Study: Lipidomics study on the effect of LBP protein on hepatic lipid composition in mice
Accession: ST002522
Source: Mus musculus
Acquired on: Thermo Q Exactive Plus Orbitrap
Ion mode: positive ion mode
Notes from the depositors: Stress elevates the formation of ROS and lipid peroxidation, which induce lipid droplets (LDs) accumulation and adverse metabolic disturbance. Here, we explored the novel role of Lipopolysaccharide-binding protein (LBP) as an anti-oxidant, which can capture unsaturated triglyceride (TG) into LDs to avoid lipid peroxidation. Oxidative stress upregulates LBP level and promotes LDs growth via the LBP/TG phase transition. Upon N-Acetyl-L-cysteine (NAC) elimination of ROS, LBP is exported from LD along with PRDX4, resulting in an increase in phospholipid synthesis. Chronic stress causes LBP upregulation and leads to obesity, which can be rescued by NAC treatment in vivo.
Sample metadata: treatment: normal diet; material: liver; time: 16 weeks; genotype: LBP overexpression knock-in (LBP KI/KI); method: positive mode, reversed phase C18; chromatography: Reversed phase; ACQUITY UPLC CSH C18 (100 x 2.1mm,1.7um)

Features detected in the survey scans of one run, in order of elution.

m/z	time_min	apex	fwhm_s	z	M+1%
562.362	0.93	2.3e5	10	-	-
431.142	0.93	2.2e5	5	-	-
246.135	0.93	2.1e5	4	-	-
292.203	0.93	1.7e5	13	-	-
443.084	0.95	1.8e6	5	-	-
290.161	0.95	1.7e6	14	1	15
261.145	0.95	1.6e6	6	-	-
235.166	0.95	1.6e6	5	1	12
332.098	0.95	1.5e6	7	-	-
515.317	0.95	1.1e6	7	-	-
514.286	0.95	1.0e6	7	1	32
322.056	0.95	9.1e5	7	-	-
282.121	0.95	8.3e5	6	-	-
274.086	0.95	8.0e5	9	-	-
249.157	0.95	7.3e5	5	-	-
220.119	0.95	6.8e5	10	-	-
435.991	0.95	6.8e5	7	-	-
520.161	0.95	6.7e5	5	-	-
242.101	0.95	5.5e5	5	-	-
210.135	0.95	5.4e5	6	-	-
454.042	0.95	5.3e5	6	-	-
237.182	0.95	5.1e5	6	-	-
385.130	0.95	4.9e5	7	-	-
279.193	0.95	4.6e5	7	-	-
285.084	0.95	4.6e5	9	-	-
295.067	0.95	4.4e5	5	-	-
229.156	0.95	4.3e5	9	-	-
334.187	0.95	4.3e5	19	-	-
438.068	0.95	4.2e5	7	-	-
240.055	0.95	4.2e5	9	-	-
457.973	0.95	4.0e5	7	-	-
810.296	0.95	3.9e5	5	-	-
204.088	0.95	3.9e5	9	-	-
251.038	0.95	3.8e5	9	-	-
310.177	0.95	3.7e5	11	-	-
298.098	0.95	3.0e5	7	-	-
534.158	0.95	2.9e5	5	-	-
848.252	0.95	2.7e5	3	-	-
388.255	0.95	2.5e5	9	-	-
451.965	0.95	2.0e5	7	-	-
520.335	0.95	1.8e5	9	-	-
344.230	0.95	1.6e5	12	-	-
422.108	0.95	1.5e5	9	-	-
288.076	0.95	1.4e5	7	-	-
306.050	0.95	1.3e5	6	-	-
408.151	0.96	2.1e6	5	-	-
252.079	0.96	1.4e6	9	-	-
304.177	0.96	1.3e6	13	1	13
266.076	0.96	1.3e6	9	-	-
276.145	0.96	1.1e6	15	1	13
248.150	0.96	1.1e6	9	-	-
218.140	0.96	1.1e6	11	-	-
332.957	0.96	1.0e6	7	-	-
255.099	0.96	8.2e5	10	-	-
262.166	0.96	7.9e5	9	-	-
663.299	0.96	7.0e5	9	-	-
633.381	0.96	5.6e5	7	-	-
536.327	0.96	5.5e5	9	-	-
1031.595	0.96	5.3e5	7	-	-
352.993	0.96	5.1e5	6	-	-
679.273	0.96	4.8e5	7	-	-
495.929	0.96	4.6e5	7	-	-
826.268	0.96	4.3e5	6	-	-
210.111	0.96	4.1e5	9	-	-
205.102	0.96	4.0e5	10	-	-
561.359	0.96	3.9e5	9	-	-
284.100	0.96	3.9e5	9	-	-
219.171	0.96	3.9e5	9	-	-
316.984	0.96	3.5e5	10	-	-
432.282	0.96	3.5e5	9	-	-
469.099	0.96	3.4e5	7	-	-
605.350	0.96	3.3e5	7	-	-
701.254	0.96	3.3e5	7	-	-
552.241	0.96	3.3e5	7	-	-
473.947	0.96	3.2e5	6	-	-
479.955	0.96	3.1e5	9	-	-
289.034	0.96	3.1e5	6	-	-
406.890	0.96	3.0e5	6	-	-
681.381	0.96	3.0e5	6	-	-
540.338	0.96	3.0e5	9	-	-
784.383	0.96	2.9e5	6	-	-
478.265	0.96	2.5e5	7	-	-
559.344	0.96	2.5e5	9	-	-
306.082	0.96	2.5e5	7	-	-
340.260	0.96	2.5e5	6	-	-
541.264	0.96	2.5e5	9	-	-
241.156	0.96	2.3e5	6	-	-
231.122	0.96	2.3e5	10	-	-
685.281	0.96	2.2e5	9	-	-
260.150	0.96	1.8e5	11	-	-
336.072	0.96	1.8e5	9	-	-
357.214	0.96	1.7e5	9	-	-
233.080	0.96	1.7e5	8	-	-
213.161	0.96	1.6e5	10	-	-
298.117	0.96	1.5e5	10	-	-
464.285	0.98	2.0e6	10	1	28
576.239	0.98	1.8e6	9	1	31
647.397	0.98	1.5e6	7	1	35
592.213	0.98	1.3e6	10	1	25
560.265	0.98	9.9e5	6	1	25
